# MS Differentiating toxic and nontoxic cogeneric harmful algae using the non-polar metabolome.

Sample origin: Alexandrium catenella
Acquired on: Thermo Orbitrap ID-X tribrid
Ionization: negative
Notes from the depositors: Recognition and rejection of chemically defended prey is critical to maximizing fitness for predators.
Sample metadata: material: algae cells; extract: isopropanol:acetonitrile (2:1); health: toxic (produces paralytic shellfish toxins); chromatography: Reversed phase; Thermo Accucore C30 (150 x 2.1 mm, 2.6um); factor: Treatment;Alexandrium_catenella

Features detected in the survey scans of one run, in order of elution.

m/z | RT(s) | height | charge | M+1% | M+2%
657.354 | 150 | 2.0e5 | 1 | 34 | 38
323.013 | 150 | 1.4e5 | - | - | -
892.580 | 150 | 1.4e5 | - | - | -
513.381 | 150 | 1.3e5 | - | - | -
355.019 | 150 | 1.3e5 | - | - | -
856.437 | 150 | 1.0e5 | - | - | -
524.278 | 150 | 9.9e4 | - | - | -
173.436 | 150 | 8.8e4 | - | - | -
194.989 | 150 | 8.6e4 | - | - | -
1300.641 | 150 | 8.2e4 | - | - | -
483.009 | 150 | 8.2e4 | - | - | -
587.013 | 150 | 7.6e4 | - | - | -
778.496 | 150 | 6.8e4 | - | - | -
912.561 | 151 | 3.6e5 | - | - | -
373.010 | 151 | 1.3e5 | - | - | -
659.391 | 151 | 1.2e5 | - | - | -
391.001 | 151 | 1.1e5 | - | - | -
241.011 | 151 | 1.0e5 | - | - | -
192.989 | 151 | 1.0e5 | - | - | -
337.029 | 151 | 9.8e4 | - | - | -
423.007 | 151 | 8.6e4 | - | - | -
355.321 | 151 | 7.8e4 | - | - | -
300.992 | 151 | 7.7e4 | - | - | -
326.988 | 151 | 7.2e4 | - | - | -
651.299 | 151 | 7.2e4 | - | - | -
537.323 | 152 | 3.0e5 | 1 | 28 | -
815.508 | 152 | 2.5e5 | 1 | 54 | -
327.290 | 152 | 2.0e5 | - | - | -
481.427 | 152 | 1.9e5 | - | - | -
589.314 | 152 | 1.5e5 | - | - | -
995.193 | 152 | 1.4e5 | - | - | -
605.309 | 152 | 1.1e5 | - | - | -
833.423 | 152 | 8.1e4 | - | - | -
469.030 | 152 | 8.1e4 | - | - | -
635.304 | 152 | 7.7e4 | - | - | -
204.989 | 152 | 7.6e4 | - | - | -
465.018 | 152 | 7.2e4 | - | - | -
527.339 | 152 | 7.2e4 | - | - | -
841.532 | 152 | 4.2e5 | 1 | 39 | -
772.454 | 152 | 3.7e5 | 1 | 43 | -
709.393 | 152 | 2.9e5 | 1 | 38 | 30
865.509 | 152 | 2.3e5 | 1 | 72 | 33
683.369 | 152 | 1.6e5 | - | - | -
876.488 | 152 | 1.4e5 | - | - | -
1137.585 | 152 | 1.4e5 | 1 | 54 | -
471.312 | 152 | 1.0e5 | - | - | -
311.259 | 152 | 9.9e4 | - | - | -
358.994 | 152 | 8.6e4 | - | - | -
909.520 | 152 | 7.2e4 | - | - | -
841.445 | 152 | 7.0e4 | - | - | -
521.328 | 153 | 4.2e5 | 1 | 36 | -
655.442 | 153 | 3.3e5 | 1 | 49 | -
971.502 | 153 | 9.7e4 | - | - | -
847.594 | 153 | 9.4e4 | - | - | -
841.580 | 153 | 9.0e4 | - | - | -
473.005 | 153 | 8.3e4 | - | - | -
488.266 | 153 | 7.9e4 | - | - | -
855.596 | 153 | 1.5e5 | 1 | 58 | -
345.104 | 153 | 1.4e5 | - | - | -
961.518 | 153 | 1.0e5 | - | - | -
655.396 | 153 | 1.0e5 | - | - | -
499.365 | 154 | 3.5e5 | 1 | 38 | -
327.254 | 154 | 9.7e4 | - | - | -
895.551 | 154 | 1.8e5 | 1 | 64 | -
941.555 | 154 | 1.2e5 | 1 | 50 | -
684.451 | 154 | 1.1e5 | - | - | -
666.495 | 154 | 1.1e5 | - | - | -
523.438 | 154 | 8.3e4 | - | - | -
972.505 | 154 | 8.0e4 | - | - | -
485.433 | 154 | 7.3e4 | - | - | -
773.561 | 154 | 7.1e4 | - | - | -
685.434 | 154 | 7.1e4 | - | - | -
836.590 | 155 | 2.5e5 | 1 | 71 | -
829.475 | 155 | 2.3e5 | 1 | 56 | -
1091.579 | 155 | 1.3e5 | 1 | 91 | -
890.588 | 155 | 1.2e5 | - | - | -
675.424 | 155 | 1.2e5 | - | - | -
705.458 | 155 | 1.1e5 | 1 | 49 | -
505.337 | 155 | 9.8e4 | - | - | -
982.218 | 155 | 9.8e4 | - | - | -
964.928 | 155 | 9.1e4 | - | - | -
497.422 | 155 | 9.1e4 | - | - | -
1033.575 | 155 | 7.4e4 | - | - | -
683.474 | 155 | 6.9e4 | - | - | -
761.467 | 155 | 3.1e5 | 1 | 47 | -
685.407 | 155 | 2.1e5 | 1 | 51 | -
839.564 | 155 | 2.1e5 | 1 | 41 | -
574.414 | 155 | 2.0e5 | 1 | 31 | -
1044.513 | 155 | 1.8e5 | - | - | -
709.432 | 155 | 1.8e5 | 1 | 54 | -
641.380 | 155 | 1.6e5 | - | - | -
671.328 | 155 | 1.5e5 | - | - | -
1740.041 | 155 | 1.3e5 | 1 | 55 | -
703.443 | 155 | 1.2e5 | 1 | 40 | -
889.584 | 155 | 1.2e5 | - | - | -
1711.956 | 155 | 9.2e4 | - | - | -
897.504 | 156 | 4.4e5 | 1 | 42 | -
173.436 | 156 | 2.4e5 | - | - | -
772.558 | 156 | 1.4e5 | - | - | -
829.532 | 156 | 9.9e4 | - | - | -
681.458 | 156 | 8.2e4 | - | - | -
999.513 | 156 | 8.2e4 | - | - | -
795.436 | 156 | 8.0e4 | - | - | -
679.383 | 157 | 4.2e5 | 1 | 45 | 27
475.328 | 157 | 3.2e5 | 1 | 32 | -
423.385 | 157 | 3.2e5 | - | - | -
881.510 | 157 | 2.8e5 | - | - | -
810.516 | 157 | 2.7e5 | - | - | -
767.450 | 157 | 1.7e5 | 1 | 46 | -
927.497 | 157 | 1.4e5 | - | - | -
1970.020 | 157 | 9.1e4 | 1 | 115 | 89
1162.920 | 157 | 2.9e5 | 1 | 23 | -
453.395 | 157 | 2.1e5 | - | - | -
477.344 | 157 | 1.6e5 | - | - | -
870.595 | 157 | 1.4e5 | - | - | -
439.391 | 157 | 1.2e5 | - | - | -
853.580 | 157 | 7.7e4 | - | - | -
495.443 | 157 | 7.6e4 | - | - | -
619.345 | 157 | 7.0e4 | - | - | -
1859.049 | 158 | 2.4e5 | - | - | -
159.975 | 158 | 2.1e5 | - | - | -
499.322 | 158 | 2.0e5 | - | - | -
705.398 | 158 | 1.9e5 | 1 | 49 | 45
1009.208 | 158 | 1.8e5 | - | - | -
715.660 | 158 | 1.4e5 | - | - | -
879.494 | 158 | 1.2e5 | - | - | -
241.011 | 158 | 9.4e4 | - | - | -
678.495 | 158 | 9.0e4 | - | - | -
273.017 | 158 | 8.7e4 | - | - | -
573.355 | 158 | 8.4e4 | - | - | -
308.998 | 158 | 7.7e4 | - | - | -
664.479 | 158 | 1.6e5 | - | - | -
600.430 | 158 | 1.1e5 | - | - | -
643.406 | 158 | 9.2e4 | - | - | -
1014.535 | 159 | 1.7e5 | 1 | 53 | -
721.419 | 159 | 8.6e4 | - | - | -
929.514 | 159 | 2.9e5 | - | - | -
992.523 | 159 | 2.0e5 | 1 | 70 | -
984.261 | 159 | 1.4e5 | - | - | -
966.917 | 159 | 1.3e5 | - | - | -
756.478 | 159 | 9.1e4 | - | - | -
915.494 | 159 | 9.0e4 | - | - | -
985.278 | 159 | 7.1e4 | - | - | -
761.467 | 160 | 1.9e5 | 1 | 51 | -
882.513 | 160 | 1.5e5 | - | - | -
998.539 | 160 | 1.2e5 | - | - | -
597.390 | 160 | 1.1e5 | - | - | -
1185.769 | 160 | 9.3e4 | 1 | 81 | -
755.474 | 160 | 8.9e4 | - | - | -
959.007 | 160 | 7.4e4 | - | - | -
1974.054 | 160 | 7.3e4 | 1 | 143 | -
770.542 | 160 | 7.1e4 | - | - | -
721.420 | 160 | 2.1e5 | 1 | 40 | -
1001.530 | 160 | 9.8e4 | - | - | -
1328.674 | 160 | 7.8e4 | - | - | -
763.438 | 161 | 2.5e5 | - | - | -
902.549 | 161 | 1.6e5 | - | - | -
493.427 | 161 | 7.9e4 | - | - | -
281.249 | 161 | 2.4e5 | - | - | -
170.833 | 161 | 2.3e5 | - | - | -
813.480 | 161 | 2.1e5 | - | - | -
172.830 | 161 | 1.7e5 | - | - | -
255.233 | 161 | 1.1e5 | - | - | -
409.311 | 162 | 3.2e5 | - | - | -
1017.471 | 162 | 2.5e5 | 1 | 62 | -
792.527 | 162 | 2.1e5 | 1 | 42 | -
231.932 | 162 | 1.6e5 | - | - | -
410.315 | 162 | 1.4e5 | - | - | -
833.562 | 162 | 8.2e4 | - | - | -
405.299 | 163 | 3.2e5 | - | - | -
838.605 | 163 | 2.7e5 | 1 | 68 | -
669.458 | 163 | 2.6e5 | 1 | 44 | -
508.233 | 163 | 1.5e5 | - | - | -
653.427 | 163 | 1.5e5 | - | - | -
1212.917 | 163 | 1.3e5 | - | - | -
676.464 | 163 | 1.3e5 | - | - | -
930.520 | 163 | 1.2e5 | - | - | -
503.390 | 163 | 1.2e5 | - | - | -
511.311 | 163 | 1.0e5 | - | - | -
920.611 | 163 | 9.6e4 | - | - | -
1265.983 | 163 | 7.6e4 | - | - | -
1327.670 | 163 | 7.5e4 | - | - | -
419.032 | 163 | 7.5e4 | - | - | -
487.020 | 163 | 7.2e4 | - | - | -
437.023 | 163 | 6.9e4 | - | - | -
922.569 | 163 | 3.2e5 | 1 | 62 | -
159.975 | 163 | 2.8e5 | - | - | -
735.448 | 163 | 2.7e5 | 1 | 58 | -
431.299 | 163 | 2.1e5 | - | - | -
1295.823 | 163 | 1.7e5 | 1 | 104 | -
481.354 | 163 | 1.7e5 | - | - | -
837.549 | 163 | 1.6e5 | - | - | -
774.574 | 163 | 1.6e5 | 1 | 42 | -
467.411 | 163 | 1.2e5 | - | - | -
827.423 | 163 | 1.1e5 | - | - | -
665.406 | 163 | 8.7e4 | - | - | -
391.001 | 163 | 8.3e4 | - | - | -
626.446 | 163 | 8.3e4 | - | - | -
974.002 | 163 | 8.3e4 | - | - | -
823.533 | 163 | 7.9e4 | - | - | -
809.449 | 164 | 3.5e5 | 1 | 43 | -
522.381 | 164 | 3.4e5 | - | - | -
729.433 | 164 | 2.8e5 | 1 | 58 | -
623.393 | 164 | 2.8e5 | 1 | 34 | -
858.574 | 164 | 2.7e5 | 1 | 58 | -
1303.670 | 164 | 2.6e5 | 1 | 47 | 21
457.298 | 164 | 2.2e5 | - | - | -
649.408 | 164 | 1.9e5 | - | - | -
508.365 | 164 | 1.8e5 | - | - | -
1165.617 | 164 | 1.7e5 | 1 | 76 | -
668.510 | 164 | 1.7e5 | - | - | -
908.647 | 164 | 1.5e5 | - | - | -
488.339 | 164 | 1.4e5 | - | - | -
736.405 | 164 | 1.1e5 | - | - | -
505.333 | 164 | 1.1e5 | - | - | -
769.466 | 164 | 1.0e5 | 1 | 64 | -
156.981 | 164 | 1.0e5 | - | - | -
731.474 | 164 | 9.1e4 | - | - | -
1741.997 | 164 | 3.4e5 | 1 | 114 | -
738.457 | 164 | 3.0e5 | - | - | -
776.424 | 164 | 2.0e5 | - | - | -
637.386 | 164 | 1.9e5 | 1 | 59 | -
719.453 | 164 | 1.3e5 | 1 | 52 | -
745.512 | 164 | 1.2e5 | - | - | -
624.456 | 164 | 1.1e5 | - | - | -
695.391 | 164 | 9.8e4 | - | - | -
635.416 | 164 | 8.2e4 | - | - | -
997.501 | 164 | 7.4e4 | - | - | -
551.470 | 164 | 7.1e4 | - | - | -
226.995 | 164 | 6.8e4 | - | - | -
785.452 | 165 | 1.9e5 | - | - | -
757.466 | 165 | 9.0e4 | - | - | -
697.407 | 165 | 2.1e5 | 1 | 46 | -
675.432 | 165 | 1.1e5 | - | - | -
173.436 | 166 | 3.1e5 | - | - | -
765.441 | 166 | 1.5e5 | - | - | -
1567.902 | 166 | 1.2e5 | - | - | -
908.481 | 166 | 7.2e4 | - | - | -
202.993 | 166 | 1.5e5 | - | - | -
1465.971 | 166 | 1.5e5 | - | - | -
737.463 | 166 | 1.3e5 | - | - | -
623.453 | 167 | 2.9e5 | - | - | -
824.313 | 167 | 1.7e5 | - | - | -
798.914 | 167 | 1.6e5 | - | - | -
805.915 | 167 | 1.1e5 | - | - | -
1851.149 | 167 | 1.1e5 | - | - | -
786.455 | 167 | 1.0e5 | - | - | -
804.925 | 168 | 2.9e5 | - | - | -
818.083 | 168 | 2.7e5 | - | - | -
857.506 | 168 | 2.6e5 | 1 | 73 | -
766.450 | 168 | 2.0e5 | - | - | -
683.428 | 168 | 1.9e5 | 1 | 38 | -
509.277 | 168 | 1.6e5 | - | - | -
1645.918 | 168 | 1.6e5 | - | - | -
819.097 | 168 | 1.5e5 | - | - | -
955.543 | 168 | 1.5e5 | - | - | -
1691.987 | 168 | 9.5e4 | - | - | -
1262.913 | 168 | 9.4e4 | - | - | -
1627.056 | 168 | 7.8e4 | - | - | -
682.526 | 168 | 3.6e5 | 1 | 52 | -
457.401 | 168 | 1.6e5 | - | - | -
1722.006 | 168 | 1.6e5 | - | - | -
765.445 | 168 | 1.4e5 | - | - | -
1565.964 | 168 | 1.1e5 | - | - | -
671.428 | 168 | 1.1e5 | - | - | -
757.490 | 168 | 8.6e4 | - | - | -
273.187 | 168 | 8.5e4 | - | - | -
711.407 | 168 | 7.4e4 | - | - | -
666.495 | 169 | 2.3e5 | - | - | -
866.470 | 169 | 1.9e5 | - | - | -
869.564 | 169 | 1.6e5 | - | - | -
683.474 | 169 | 1.3e5 | - | - | -
923.447 | 169 | 1.2e5 | - | - | -
293.176 | 169 | 1.0e5 | - | - | -
156.066 | 169 | 9.5e4 | - | - | -
341.004 | 169 | 9.5e4 | - | - | -
259.002 | 169 | 8.1e4 | - | - | -
715.418 | 169 | 2.3e5 | - | - | -
1000.674 | 169 | 1.6e5 | - | - | -
1069.537 | 169 | 1.2e5 | 1 | 81 | -
541.412 | 169 | 1.2e5 | - | - | -
904.580 | 170 | 2.1e5 | - | - | -
645.422 | 170 | 2.0e5 | - | - | -
744.527 | 170 | 1.9e5 | - | - | -
801.480 | 170 | 4.2e5 | 1 | 50 | -
1161.590 | 170 | 2.3e5 | - | - | -
763.479 | 170 | 2.0e5 | - | - | -
1821.115 | 170 | 1.4e5 | - | - | -
634.472 | 171 | 1.5e5 | - | - | -
1726.038 | 172 | 3.0e5 | 1 | 81 | -
767.474 | 172 | 2.4e5 | - | - | -
586.384 | 172 | 1.8e5 | - | - | -
598.407 | 172 | 1.1e5 | - | - | -
1012.673 | 172 | 9.4e4 | - | - | -
582.643 | 172 | 9.4e4 | - | - | -
723.436 | 173 | 2.5e5 | 1 | 39 | -
861.483 | 173 | 2.2e5 | 1 | 74 | -
929.464 | 173 | 1.8e5 | - | - | -
1020.553 | 173 | 1.5e5 | - | - | -
594.550 | 173 | 1.3e5 | - | - | -
806.451 | 173 | 1.3e5 | - | - | -
1784.039 | 173 | 1.1e5 | - | - | -
994.576 | 173 | 9.2e4 | - | - | -
173.435 | 173 | 3.7e5 | - | - | -
1582.965 | 173 | 3.7e5 | 1 | 60 | -
911.499 | 173 | 3.5e5 | 1 | 69 | -
505.333 | 173 | 3.0e5 | 1 | 41 | -
1248.905 | 173 | 2.3e5 | 1 | 82 | -
957.543 | 173 | 1.9e5 | - | - | -
732.527 | 173 | 1.9e5 | - | - | -
1050.781 | 173 | 1.8e5 | 1 | 50 | -
704.459 | 173 | 1.7e5 | - | - | -
831.474 | 173 | 1.6e5 | - | - | -
1015.564 | 174 | 3.4e5 | 1 | 75 | -
1225.960 | 174 | 2.3e5 | 1 | 61 | -
842.515 | 174 | 1.6e5 | - | - | -
996.537 | 174 | 1.6e5 | - | - | -
580.339 | 174 | 3.7e5 | 1 | 43 | -
443.248 | 174 | 2.5e5 | - | - | -
1117.542 | 174 | 2.4e5 | 1 | 49 | -
655.388 | 174 | 2.4e5 | - | - | -
1273.871 | 174 | 1.9e5 | - | - | -
231.932 | 174 | 1.6e5 | - | - | -
1272.866 | 174 | 1.2e5 | - | - | -
812.492 | 174 | 1.2e5 | - | - | -
637.386 | 175 | 3.8e5 | 1 | 48 | -
703.456 | 175 | 3.6e5 | - | - | -
639.447 | 175 | 2.7e5 | 1 | 28 | -
868.514 | 175 | 2.4e5 | 1 | 59 | -
462.359 | 175 | 2.3e5 | - | - | -
739.479 | 175 | 2.1e5 | - | - | -
924.643 | 175 | 1.8e5 | 1 | 34 | -
705.453 | 175 | 1.4e5 | - | - | -
803.197 | 175 | 1.4e5 | - | - | -
1529.935 | 175 | 1.3e5 | 1 | 124 | -
170.833 | 175 | 1.3e5 | - | - | -
771.444 | 175 | 1.3e5 | - | - | -
975.533 | 175 | 1.0e5 | - | - | -
764.483 | 175 | 9.1e4 | - | - | -
757.490 | 175 | 7.1e4 | - | - | -
1720.020 | 175 | 3.2e5 | 1 | 103 | 54
197.808 | 175 | 2.4e5 | - | - | -
487.395 | 175 | 2.4e5 | - | - | -
195.811 | 175 | 2.3e5 | - | - | -
958.823 | 175 | 2.2e5 | 1 | 60 | -
950.600 | 175 | 1.6e5 | 1 | 82 | -
658.433 | 175 | 1.5e5 | - | - | -
1352.906 | 175 | 1.1e5 | - | - | -
811.489 | 176 | 2.6e5 | - | - | -
927.533 | 176 | 1.6e5 | 1 | 56 | -
747.484 | 176 | 1.2e5 | - | - | -
1262.913 | 176 | 1.0e5 | - | - | -
625.385 | 176 | 3.8e5 | - | - | -
616.461 | 176 | 3.7e5 | 1 | 53 | -
999.536 | 176 | 1.4e5 | 1 | 78 | -
678.495 | 176 | 9.4e4 | - | - | -
1112.923 | 176 | 8.0e4 | - | - | -
473.004 | 176 | 7.6e4 | - | - | -
523.474 | 176 | 7.2e4 | - | - | -
531.027 | 176 | 7.1e4 | - | - | -
355.285 | 177 | 2.2e5 | 1 | 21 | -
299.099 | 177 | 1.9e5 | - | - | -
829.439 | 177 | 1.8e5 | - | - | -
1099.567 | 177 | 1.2e5 | - | - | -
959.566 | 177 | 1.2e5 | 1 | 44 | -
291.008 | 177 | 1.1e5 | - | - | -
423.007 | 177 | 9.3e4 | - | - | -
1162.919 | 177 | 9.0e4 | - | - | -
156.981 | 177 | 8.1e4 | - | - | -
894.551 | 177 | 7.7e4 | - | - | -
781.752 | 178 | 4.3e5 | 1 | 49 | -
403.346 | 178 | 3.9e5 | 1 | 25 | 34
527.353 | 178 | 2.9e5 | 1 | 15 | -
465.432 | 178 | 2.6e5 | 1 | 28 | -
876.584 | 178 | 2.6e5 | 1 | 62 | -
481.363 | 178 | 2.2e5 | - | - | -
159.975 | 178 | 1.7e5 | - | - | -
711.422 | 178 | 1.5e5 | 1 | 44 | -
965.633 | 178 | 1.5e5 | 1 | 35 | -
772.491 | 178 | 1.5e5 | - | - | -
770.542 | 178 | 1.3e5 | - | - | -
192.989 | 178 | 1.2e5 | - | - | -
259.002 | 178 | 1.2e5 | - | - | -
345.104 | 178 | 1.2e5 | - | - | -
771.723 | 178 | 1.0e5 | - | - | -
204.989 | 178 | 9.8e4 | - | - | -
337.029 | 178 | 9.0e4 | - | - | -
430.365 | 178 | 8.4e4 | - | - | -
209.004 | 178 | 7.9e4 | - | - | -
519.027 | 178 | 7.5e4 | - | - | -
853.579 | 178 | 7.5e4 | - | - | -
764.532 | 178 | 3.2e5 | 1 | 49 | -
680.510 | 178 | 2.3e5 | 1 | 53 | -
1255.671 | 178 | 2.1e5 | 1 | 76 | -
664.479 | 178 | 1.9e5 | 1 | 43 | -
850.568 | 178 | 1.4e5 | 1 | 52 | -
1312.910 | 178 | 1.0e5 | - | - | -
226.995 | 178 | 7.5e4 | - | - | -
1556.952 | 179 | 1.1e5 | - | - | -
856.485 | 179 | 3.3e5 | 1 | 56 | -
